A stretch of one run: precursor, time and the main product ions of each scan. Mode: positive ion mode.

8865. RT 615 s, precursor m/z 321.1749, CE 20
| m/z | rel. int. |
|---|---|
| 43.054 | 32 |
| 44.057 | 54 |
| 57.034 | 49 |
| 75.688 | 50 |
| 81.033 | 60 |
| 81.069 | 49 |
| 95.049 | 69 |
| 105.069 | 35 |
| 125.092 | 35 |
| 126.020 | 36 |
| 131.082 | 33 |
| 137.062 | 39 |
| 163.021 | 38 |
| 165.090 | 100 |
| 170.096 | 36 |
| 178.082 | 47 |
| 179.140 | 43 |
| 182.078 | 31 |
| 209.028 | 31 |
| 217.080 | 43 |
| 287.204 | 33 |
| 321.175 | 46 |

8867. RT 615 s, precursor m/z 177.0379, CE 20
| m/z | rel. int. |
|---|---|
| 41.039 | 88 |
| 52.324 | 14 |
| 55.053 | 65 |
| 64.132 | 14 |
| 67.549 | 14 |
| 67.990 | 62 |
| 73.029 | 100 |
| 76.634 | 14 |
| 105.069 | 74 |
| 134.387 | 14 |
| 142.077 | 40 |
| 156.527 | 14 |
| 166.525 | 14 |
| 171.692 | 14 |

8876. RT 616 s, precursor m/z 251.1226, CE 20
| m/z | rel. int. |
|---|---|
| 41.039 | 100 |
| 45.033 | 49 |
| 51.994 | 61 |
| 53.039 | 54 |
| 54.041 | 73 |
| 55.071 | 43 |
| 57.071 | 68 |
| 59.931 | 64 |
| 111.054 | 71 |
| 115.054 | 37 |
| 131.089 | 70 |
| 133.101 | 42 |
| 135.080 | 98 |
| 147.116 | 39 |
| 151.075 | 48 |
| 179.144 | 42 |
| 187.145 | 48 |
| 193.120 | 67 |
| 207.142 | 27 |
| 222.146 | 44 |
| 234.192 | 32 |
| 251.125 | 43 |

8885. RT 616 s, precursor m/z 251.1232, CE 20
| m/z | rel. int. |
|---|---|
| 41.038 | 83 |
| 43.018 | 47 |
| 55.017 | 100 |
| 55.054 | 77 |
| 57.069 | 59 |
| 71.160 | 12 |
| 72.082 | 96 |
| 91.052 | 51 |
| 93.069 | 76 |
| 95.282 | 12 |
| 98.423 | 12 |
| 131.906 | 15 |
| 135.117 | 47 |
| 141.516 | 12 |
| 151.075 | 69 |
| 155.279 | 12 |
| 157.103 | 31 |
| 160.210 | 12 |
| 172.065 | 57 |
| 179.068 | 51 |
| 233.151 | 49 |

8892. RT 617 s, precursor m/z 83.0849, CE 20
| m/z | rel. int. |
|---|---|
| 41.753 | 15 |
| 41.873 | 15 |
| 43.054 | 100 |
| 45.803 | 15 |
| 61.983 | 15 |

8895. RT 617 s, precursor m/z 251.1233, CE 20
| m/z | rel. int. |
|---|---|
| 43.054 | 45 |
| 45.035 | 48 |
| 53.039 | 100 |
| 57.034 | 56 |
| 57.070 | 69 |
| 59.047 | 70 |
| 71.083 | 41 |
| 109.063 | 57 |
| 111.079 | 31 |
| 112.951 | 32 |
| 127.049 | 44 |
| 131.072 | 36 |
| 131.084 | 42 |
| 135.081 | 75 |
| 159.115 | 48 |
| 163.073 | 37 |
| 183.044 | 46 |
| 186.029 | 53 |
| 187.116 | 41 |
| 196.155 | 25 |
| 205.132 | 48 |
| 211.077 | 30 |

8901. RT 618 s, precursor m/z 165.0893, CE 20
| m/z | rel. int. |
|---|---|
| 43.314 | 18 |
| 44.360 | 18 |
| 51.023 | 73 |
| 54.010 | 86 |
| 54.046 | 24 |
| 61.936 | 18 |
| 73.116 | 18 |
| 78.716 | 18 |
| 116.143 | 18 |
| 121.064 | 100 |
| 139.053 | 65 |
| 140.698 | 18 |
| 147.440 | 18 |
| 165.091 | 100 |

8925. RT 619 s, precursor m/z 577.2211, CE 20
| m/z | rel. int. |
|---|---|
| 84.052 | 9 |
| 153.034 | 7 |
| 229.192 | 7 |
| 246.140 | 7 |
| 253.193 | 7 |
| 254.245 | 10 |
| 272.255 | 14 |
| 274.015 | 7 |
| 289.213 | 7 |
| 307.182 | 7 |
| 318.120 | 8 |
| 341.162 | 7 |
| 355.171 | 7 |
| 378.740 | 6 |
| 401.189 | 100 |
| 402.194 | 19 |
| 410.756 | 7 |
| 465.289 | 7 |
| 486.120 | 8 |
| 548.299 | 7 |
| 568.517 | 12 |
| 577.220 | 49 |

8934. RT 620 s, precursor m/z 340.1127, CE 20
| m/z | rel. int. |
|---|---|
| 55.018 | 53 |
| 57.035 | 71 |
| 57.070 | 69 |
| 61.037 | 53 |
| 130.075 | 56 |
| 132.101 | 68 |
| 138.060 | 85 |
| 145.101 | 67 |
| 146.972 | 76 |
| 147.079 | 100 |
| 152.060 | 72 |
| 175.036 | 60 |
| 181.157 | 68 |
| 184.007 | 73 |
| 187.072 | 77 |
| 193.096 | 55 |
| 200.084 | 55 |
| 210.102 | 53 |
| 231.165 | 71 |
| 243.178 | 75 |
| 265.178 | 77 |
| 294.185 | 67 |

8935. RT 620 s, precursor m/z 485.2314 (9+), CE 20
| m/z | rel. int. |
|---|---|
| 45.032 | 26 |
| 57.033 | 9 |
| 57.071 | 17 |
| 95.084 | 8 |
| 97.065 | 7 |
| 105.071 | 7 |
| 122.102 | 8 |
| 123.002 | 13 |
| 131.048 | 8 |
| 199.020 | 8 |
| 233.115 | 7 |
| 250.146 | 7 |
| 255.209 | 14 |
| 267.171 | 7 |
| 273.187 | 15 |
| 293.210 | 7 |
| 309.201 | 100 |
| 310.205 | 10 |
| 311.181 | 8 |
| 311.195 | 8 |
| 485.229 | 17 |
| 487.225 | 15 |

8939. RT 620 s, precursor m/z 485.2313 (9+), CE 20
| m/z | rel. int. |
|---|---|
| 43.017 | 8 |
| 45.033 | 14 |
| 86.102 | 6 |
| 119.085 | 11 |
| 131.083 | 6 |
| 132.043 | 7 |
| 144.076 | 11 |
| 161.094 | 6 |
| 162.135 | 5 |
| 165.054 | 6 |
| 231.143 | 5 |
| 273.220 | 11 |
| 292.228 | 7 |
| 309.200 | 100 |
| 310.142 | 5 |
| 310.206 | 9 |
| 311.195 | 10 |
| 349.118 | 5 |
| 467.306 | 5 |
| 485.236 | 17 |
| 487.222 | 18 |
| 1196.558 | 6 |

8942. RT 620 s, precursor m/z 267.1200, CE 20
| m/z | rel. int. |
|---|---|
| 43.019 | 33 |
| 46.064 | 46 |
| 55.017 | 60 |
| 55.053 | 52 |
| 57.069 | 47 |
| 67.054 | 51 |
| 91.052 | 37 |
| 94.072 | 38 |
| 117.075 | 42 |
| 118.065 | 36 |
| 135.118 | 39 |
| 139.035 | 53 |
| 153.101 | 33 |
| 165.052 | 52 |
| 191.070 | 35 |
| 192.979 | 46 |
| 205.196 | 34 |
| 206.160 | 34 |
| 207.099 | 100 |
| 238.095 | 39 |
| 249.115 | 34 |
| 249.161 | 37 |

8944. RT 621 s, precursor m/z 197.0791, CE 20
| m/z | rel. int. |
|---|---|
| 41.785 | 14 |
| 53.011 | 14 |
| 59.984 | 14 |
| 78.359 | 14 |
| 95.920 | 14 |
| 103.050 | 14 |
| 109.066 | 100 |
| 123.043 | 48 |
| 166.074 | 46 |
| 172.976 | 14 |

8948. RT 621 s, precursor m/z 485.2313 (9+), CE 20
| m/z | rel. int. |
|---|---|
| 43.055 | 11 |
| 45.033 | 21 |
| 55.018 | 8 |
| 69.068 | 10 |
| 105.068 | 8 |
| 177.112 | 7 |
| 180.109 | 8 |
| 207.108 | 7 |
| 207.146 | 7 |
| 235.065 | 6 |
| 257.224 | 13 |
| 293.173 | 8 |
| 309.200 | 100 |
| 310.156 | 7 |
| 311.193 | 18 |
| 327.110 | 7 |
| 353.192 | 7 |
| 485.232 | 31 |
| 487.224 | 24 |
| 487.250 | 8 |
| 488.169 | 9 |
| 488.231 | 13 |

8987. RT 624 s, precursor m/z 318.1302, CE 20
| m/z | rel. int. |
|---|---|
| 43.018 | 19 |
| 53.038 | 10 |
| 55.017 | 11 |
| 55.054 | 34 |
| 56.050 | 12 |
| 103.053 | 9 |
| 111.118 | 9 |
| 115.053 | 75 |
| 116.058 | 18 |
| 119.033 | 9 |
| 143.049 | 51 |
| 149.094 | 10 |
| 159.042 | 19 |
| 162.021 | 12 |
| 163.146 | 9 |
| 171.040 | 34 |
| 177.090 | 24 |
| 201.053 | 100 |
| 202.056 | 25 |
| 224.128 | 12 |
| 227.104 | 8 |
| 318.129 | 8 |

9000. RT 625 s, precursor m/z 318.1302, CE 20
| m/z | rel. int. |
|---|---|
| 41.039 | 9 |
| 55.017 | 9 |
| 55.054 | 39 |
| 61.037 | 11 |
| 67.054 | 11 |
| 69.518 | 11 |
| 105.069 | 21 |
| 115.053 | 43 |
| 119.085 | 13 |
| 123.068 | 12 |
| 135.080 | 18 |
| 143.048 | 52 |
| 145.100 | 11 |
| 159.044 | 22 |
| 161.128 | 11 |
| 171.045 | 12 |
| 201.053 | 100 |
| 202.057 | 33 |
| 202.069 | 13 |
| 204.109 | 10 |
| 221.115 | 12 |
| 271.145 | 9 |

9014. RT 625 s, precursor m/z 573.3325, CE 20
| m/z | rel. int. |
|---|---|
| 61.040 | 4 |
| 121.101 | 5 |
| 135.115 | 5 |
| 145.099 | 5 |
| 149.132 | 10 |
| 161.132 | 5 |
| 175.147 | 7 |
| 187.146 | 7 |
| 257.224 | 100 |
| 258.228 | 27 |
| 283.241 | 12 |
| 301.252 | 10 |
| 433.255 | 4 |
| 477.281 | 6 |

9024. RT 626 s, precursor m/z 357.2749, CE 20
| m/z | rel. int. |
|---|---|
| 41.038 | 31 |
| 62.059 | 29 |
| 67.053 | 20 |
| 71.050 | 22 |
| 81.069 | 18 |
| 113.059 | 20 |
| 116.069 | 18 |
| 133.099 | 28 |
| 135.113 | 20 |
| 149.073 | 17 |
| 161.128 | 19 |
| 164.143 | 19 |
| 177.093 | 24 |
| 177.125 | 28 |
| 184.073 | 31 |
| 211.071 | 25 |
| 215.177 | 34 |
| 229.194 | 18 |
| 247.164 | 17 |
| 261.191 | 19 |
| 264.264 | 19 |
| 357.275 | 100 |

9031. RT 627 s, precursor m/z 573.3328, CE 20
| m/z | rel. int. |
|---|---|
| 61.039 | 6 |
| 62.059 | 5 |
| 81.068 | 5 |
| 123.115 | 4 |
| 147.117 | 7 |
| 149.130 | 5 |
| 161.130 | 7 |
| 173.130 | 5 |
| 175.146 | 9 |
| 176.149 | 5 |
| 187.147 | 5 |
| 257.224 | 100 |
| 258.227 | 20 |
| 275.232 | 5 |
| 283.240 | 8 |
| 301.250 | 9 |
| 433.255 | 9 |
| 434.257 | 4 |
| 477.276 | 4 |

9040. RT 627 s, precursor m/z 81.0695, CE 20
| m/z | rel. int. |
|---|---|
| 48.331 | 8 |
| 53.038 | 100 |
| 65.295 | 8 |

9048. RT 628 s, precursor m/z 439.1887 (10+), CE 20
| m/z | rel. int. |
|---|---|
| 45.034 | 65 |
| 59.048 | 24 |
| 61.039 | 22 |
| 83.013 | 23 |
| 84.083 | 25 |
| 87.044 | 27 |
| 94.070 | 24 |
| 121.063 | 29 |
| 126.022 | 32 |
| 127.145 | 27 |
| 131.070 | 25 |
| 175.103 | 26 |
| 187.078 | 24 |
| 225.020 | 33 |
| 245.149 | 67 |
| 246.155 | 25 |
| 256.035 | 27 |
| 262.185 | 41 |
| 263.158 | 100 |
| 265.173 | 65 |
| 315.206 | 24 |
| 421.178 | 24 |

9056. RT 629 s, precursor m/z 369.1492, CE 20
| m/z | rel. int. |
|---|---|
| 41.038 | 75 |
| 43.054 | 56 |
| 45.032 | 44 |
| 55.054 | 55 |
| 57.070 | 43 |
| 61.039 | 100 |
| 61.046 | 84 |
| 85.028 | 66 |
| 101.058 | 43 |
| 105.068 | 47 |
| 110.073 | 67 |
| 134.104 | 57 |
| 145.099 | 42 |
| 175.095 | 45 |
| 193.117 | 72 |
| 199.020 | 46 |
| 222.093 | 58 |
| 261.222 | 46 |
| 271.145 | 51 |
| 304.225 | 78 |
| 325.125 | 48 |
| 350.207 | 46 |

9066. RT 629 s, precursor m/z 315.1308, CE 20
| m/z | rel. int. |
|---|---|
| 42.035 | 71 |
| 43.018 | 45 |
| 53.038 | 40 |
| 83.045 | 52 |
| 103.224 | 60 |
| 141.069 | 43 |
| 154.073 | 34 |
| 158.081 | 40 |
| 171.077 | 39 |
| 197.068 | 61 |
| 201.164 | 41 |
| 205.159 | 38 |
| 212.093 | 36 |
| 227.115 | 100 |
| 228.139 | 46 |
| 246.105 | 46 |
| 255.111 | 37 |
| 256.261 | 35 |
| 257.266 | 37 |
| 270.126 | 36 |
| 279.212 | 35 |
| 298.124 | 43 |

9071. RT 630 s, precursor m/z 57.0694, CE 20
| m/z | rel. int. |
|---|---|
| 55.389 | 100 |

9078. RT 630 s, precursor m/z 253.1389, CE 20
| m/z | rel. int. |
|---|---|
| 41.038 | 42 |
| 43.053 | 41 |
| 53.002 | 100 |
| 54.041 | 36 |
| 55.016 | 45 |
| 55.058 | 75 |
| 69.071 | 38 |
| 71.048 | 52 |
| 71.086 | 49 |
| 81.069 | 36 |
| 82.073 | 50 |
| 83.048 | 70 |
| 93.066 | 35 |
| 102.044 | 34 |
| 111.058 | 42 |
| 128.059 | 35 |
| 163.073 | 41 |
| 185.130 | 44 |
| 207.146 | 36 |
| 210.145 | 41 |
| 235.131 | 36 |
| 253.141 | 35 |

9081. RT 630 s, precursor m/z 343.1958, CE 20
| m/z | rel. int. |
|---|---|
| 41.039 | 88 |
| 44.049 | 64 |
| 46.065 | 68 |
| 53.038 | 52 |
| 56.051 | 75 |
| 61.084 | 47 |
| 67.053 | 58 |
| 105.069 | 45 |
| 107.048 | 100 |
| 111.115 | 45 |
| 114.044 | 68 |
| 133.102 | 61 |
| 135.117 | 45 |
| 151.047 | 44 |
| 155.085 | 60 |
| 189.163 | 53 |
| 192.956 | 47 |
| 204.998 | 74 |
| 257.113 | 70 |
| 263.089 | 48 |
| 279.153 | 62 |
| 325.258 | 64 |

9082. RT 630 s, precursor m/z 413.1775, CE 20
| m/z | rel. int. |
|---|---|
| 43.054 | 63 |
| 55.053 | 63 |
| 69.069 | 54 |
| 71.083 | 65 |
| 91.054 | 74 |
| 128.059 | 53 |
| 129.066 | 89 |
| 133.100 | 96 |
| 145.098 | 79 |
| 161.130 | 75 |
| 179.142 | 67 |
| 195.135 | 51 |
| 200.153 | 50 |
| 219.148 | 72 |
| 237.145 | 50 |
| 239.136 | 50 |
| 253.186 | 49 |
| 277.158 | 61 |
| 337.251 | 51 |
| 395.172 | 53 |
| 396.174 | 61 |
| 413.178 | 100 |

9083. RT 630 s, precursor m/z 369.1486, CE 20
| m/z | rel. int. |
|---|---|
| 43.018 | 32 |
| 43.054 | 38 |
| 45.034 | 100 |
| 53.037 | 27 |
| 55.054 | 57 |
| 56.057 | 23 |
| 61.039 | 92 |
| 67.053 | 27 |
| 69.070 | 26 |
| 81.071 | 32 |
| 85.026 | 25 |
| 109.099 | 20 |
| 133.084 | 31 |
| 142.075 | 28 |
| 143.088 | 22 |
| 165.090 | 21 |
| 183.108 | 29 |
| 199.019 | 44 |
| 201.119 | 21 |
| 205.001 | 21 |
| 207.175 | 24 |
| 217.120 | 30 |

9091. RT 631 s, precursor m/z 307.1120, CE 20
| m/z | rel. int. |
|---|---|
| 42.035 | 34 |
| 43.017 | 28 |
| 43.054 | 20 |
| 53.039 | 18 |
| 55.054 | 39 |
| 57.071 | 32 |
| 69.071 | 36 |
| 91.050 | 21 |
| 96.088 | 20 |
| 107.084 | 28 |
| 109.102 | 32 |
| 118.031 | 64 |
| 122.027 | 47 |
| 125.096 | 29 |
| 140.045 | 18 |
| 145.013 | 22 |
| 148.113 | 22 |
| 151.058 | 34 |
| 151.075 | 100 |
| 164.040 | 22 |
| 247.177 | 28 |
| 289.192 | 28 |

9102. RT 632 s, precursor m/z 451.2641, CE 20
| m/z | rel. int. |
|---|---|
| 43.018 | 41 |
| 55.016 | 47 |
| 62.044 | 42 |
| 81.070 | 57 |
| 84.044 | 41 |
| 123.044 | 37 |
| 149.060 | 43 |
| 170.059 | 36 |
| 181.011 | 46 |
| 196.137 | 38 |
| 211.147 | 38 |
| 212.098 | 45 |
| 239.163 | 42 |
| 239.200 | 38 |
| 241.180 | 46 |
| 259.126 | 64 |
| 275.121 | 62 |
| 275.161 | 100 |
| 275.194 | 46 |
| 277.138 | 90 |
| 316.068 | 37 |
| 337.156 | 38 |

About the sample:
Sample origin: Homo sapiens
Instrument: Bruker TIMS tof MS
Material: urine
Extract: FASP residue (concentrate)
Run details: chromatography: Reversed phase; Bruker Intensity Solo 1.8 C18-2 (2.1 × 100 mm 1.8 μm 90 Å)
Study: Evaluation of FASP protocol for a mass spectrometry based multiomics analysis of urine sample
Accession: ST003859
